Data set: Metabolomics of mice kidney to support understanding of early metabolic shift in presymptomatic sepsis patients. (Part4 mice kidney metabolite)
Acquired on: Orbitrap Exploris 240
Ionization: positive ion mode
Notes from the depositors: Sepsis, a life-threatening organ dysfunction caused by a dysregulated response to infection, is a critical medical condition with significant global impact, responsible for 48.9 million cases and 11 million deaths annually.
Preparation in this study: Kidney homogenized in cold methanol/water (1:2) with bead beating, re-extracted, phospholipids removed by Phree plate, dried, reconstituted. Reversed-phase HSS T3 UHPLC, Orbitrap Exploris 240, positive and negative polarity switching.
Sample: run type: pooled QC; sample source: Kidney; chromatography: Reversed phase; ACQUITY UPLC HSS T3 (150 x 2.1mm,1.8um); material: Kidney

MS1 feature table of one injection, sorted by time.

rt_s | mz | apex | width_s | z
470 | 237.079 | 1.8e6 | 3 | -
470 | 264.055 | 1.8e6 | 3 | -
470 | 207.032 | 9.9e5 | 3 | -
470 | 279.030 | 7.2e5 | 3 | -
470 | 448.218 | 1.9e6 | 3 | -
470 | 265.053 | 1.2e6 | 3 | -
470 | 239.059 | 7.0e5 | 3 | -
470 | 240.196 | 5.4e5 | 3 | -
470 | 215.164 | 4.3e5 | 6 | -
470 | 183.138 | 3.3e5 | 9 | -
471 | 237.157 | 8.1e5 | 2 | -
471 | 170.154 | 7.6e5 | 3 | -
471 | 308.171 | 5.1e5 | 3 | -
471 | 241.141 | 4.8e5 | 3 | -
472 | 265.104 | 1.1e6 | 3 | -
472 | 81.070 | 5.5e5 | 6 | -
472 | 237.147 | 5.2e5 | 6 | -
472 | 90.977 | 3.8e5 | 74 | -
472 | 185.154 | 2.8e5 | 5 | -
472 | 317.244 | 5.8e5 | 3 | -
473 | 174.992 | 1.5e6 | 3 | -
473 | 534.255 | 1.1e6 | 3 | -
473 | 350.987 | 7.5e5 | 3 | -
473 | 348.990 | 6.9e5 | 3 | -
473 | 254.994 | 5.4e5 | 3 | -
473 | 176.989 | 5.3e5 | 3 | -
473 | 98.984 | 4.8e5 | 3 | -
474 | 392.228 | 5.8e5 | 3 | -
474 | 236.907 | 4.0e5 | 72 | -
474 | 244.206 | 3.7e5 | 3 | -
475 | 104.963 | 2.5e5 | 60 | -
475 | 197.154 | 3.1e5 | 16 | -
476 | 266.139 | 9.1e5 | 4 | -
476 | 202.180 | 7.3e5 | 3 | -
476 | 210.185 | 2.4e5 | 3 | -
477 | 242.212 | 4.6e5 | 3 | -
477 | 620.292 | 7.9e5 | 3 | -
478 | 225.149 | 1.4e6 | 3 | -
479 | 81.070 | 1.3e6 | 3 | -
479 | 139.148 | 1.1e6 | 3 | -
479 | 179.107 | 8.8e5 | 3 | -
479 | 135.080 | 6.8e5 | 3 | -
479 | 97.101 | 6.3e5 | 3 | -
479 | 277.178 | 3.3e5 | 7 | -
479 | 396.275 | 2.9e5 | 3 | -
479 | 217.143 | 2.6e5 | 5 | -
479 | 177.127 | 9.2e5 | 3 | -
479 | 309.204 | 7.6e5 | 4 | -
479 | 427.317 | 3.6e5 | 3 | -
479 | 205.159 | 3.5e5 | 4 | -
479 | 313.077 | 3.3e5 | 7 | -
479 | 187.148 | 2.8e5 | 3 | -
481 | 371.241 | 1.2e6 | 71 | 1
481 | 225.196 | 1.1e6 | 3 | -
481 | 209.154 | 1.1e6 | 3 | -
481 | 213.149 | 2.8e5 | 8 | -
481 | 285.206 | 2.5e5 | 11 | -
481 | 228.269 | 7.3e5 | 4 | -
481 | 181.122 | 3.4e5 | 4 | -
481 | 339.214 | 2.7e5 | 3 | -
481 | 267.195 | 2.5e5 | 16 | -
482 | 446.239 | 5.1e5 | 3 | -
482 | 295.190 | 4.7e5 | 3 | -
482 | 318.281 | 4.6e5 | 3 | -
482 | 355.246 | 3.0e5 | 3 | -
482 | 297.242 | 2.7e5 | 4 | -
483 | 299.062 | 7.0e5 | 7 | 1
483 | 198.185 | 6.0e5 | 3 | -
483 | 382.837 | 2.4e5 | 60 | -
484 | 288.290 | 1.0e6 | 6 | -
484 | 227.201 | 7.4e5 | 3 | -
484 | 384.275 | 3.5e5 | 5 | -
484 | 223.169 | 2.9e5 | 21 | -
484 | 191.179 | 2.4e5 | 9 | -
485 | 437.194 | 8.0e5 | 3 | -
485 | 376.298 | 6.5e5 | 21 | -
485 | 319.175 | 4.0e5 | 3 | -
485 | 460.270 | 3.7e5 | 3 | -
485 | 249.206 | 1.5e6 | 5 | 1
485 | 302.269 | 1.4e6 | 3 | -
485 | 359.316 | 9.6e5 | 12 | -
485 | 446.254 | 6.3e5 | 3 | -
485 | 119.086 | 5.8e5 | 3 | -
485 | 184.170 | 3.3e5 | 3 | -
485 | 173.154 | 3.3e5 | 5 | -
485 | 271.188 | 3.2e5 | 5 | -
485 | 397.272 | 2.7e5 | 9 | -
485 | 369.384 | 2.6e5 | 20 | -
486 | 616.177 | 2.1e6 | 3 | 1
486 | 219.138 | 8.6e5 | 4 | -
486 | 254.211 | 4.5e5 | 3 | -
486 | 620.364 | 3.3e5 | 3 | -
487 | 230.248 | 8.7e5 | 3 | -
487 | 341.305 | 6.0e5 | 11 | -
487 | 217.122 | 5.4e5 | 3 | -
487 | 214.253 | 4.6e5 | 5 | -
487 | 225.128 | 4.4e5 | 3 | -
487 | 283.188 | 3.3e5 | 3 | -
488 | 331.217 | 3.4e5 | 3 | -
489 | 227.164 | 2.1e6 | 3 | 1
